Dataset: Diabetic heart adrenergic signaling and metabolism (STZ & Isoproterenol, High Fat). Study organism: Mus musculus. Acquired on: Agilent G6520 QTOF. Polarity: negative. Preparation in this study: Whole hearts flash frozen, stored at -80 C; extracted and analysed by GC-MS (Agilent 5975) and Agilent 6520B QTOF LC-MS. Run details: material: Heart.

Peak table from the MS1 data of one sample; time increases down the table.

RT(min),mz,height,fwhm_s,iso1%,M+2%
12.52,491.283,7.7e2,8,-,-
12.52,291.096,7.2e2,14,-,-
12.54,195.907,8.6e2,58,-,-
12.54,531.283,7.5e2,17,-,-
12.56,341.035,1.1e3,51,-,-
12.56,444.240,9.5e2,47,-,-
12.56,958.243,7.9e2,5,-,-
12.56,221.846,7.4e2,15,-,-
12.56,261.128,7.1e2,58,-,-
12.57,291.100,8.1e2,27,-,-
12.59,517.278,1.0e3,20,-,-
12.59,389.125,8.2e2,15,-,-
12.59,458.214,7.2e2,7,-,-
12.59,699.374,7.0e2,22,-,-
12.59,530.294,6.9e2,9,-,-
12.61,502.262,9.3e2,16,-,-
12.61,607.378,7.9e2,43,-,-
12.62,463.278,1.3e3,42,-,-
12.62,516.277,7.6e2,7,-,-
12.64,513.292,1.1e3,58,-,-
12.64,938.006,1.0e3,30,-,-
12.66,389.128,8.3e2,12,-,-
12.67,405.159,1.5e3,13,-,-
12.67,132.868,1.2e3,13,-,-
12.67,331.104,1.1e3,33,-,-
12.67,490.285,9.3e2,25,-,-
12.71,317.093,1.0e3,6,-,-
12.71,155.948,8.9e2,37,-,-
12.72,174.060,1.3e3,218,-,-
12.72,271.101,1.2e3,61,-,-
12.72,513.299,1.1e3,6,-,-
12.72,529.293,9.4e2,21,-,-
12.72,421.229,8.5e2,18,-,-
12.72,259.986,7.7e2,7,-,-
12.72,637.352,7.6e2,17,-,-
12.72,406.161,7.1e2,18,-,-
12.74,502.268,7.8e2,15,-,-
12.75,285.099,1.0e3,33,-,-
12.75,253.011,1.0e3,15,-,-
12.75,312.909,9.2e2,29,-,-
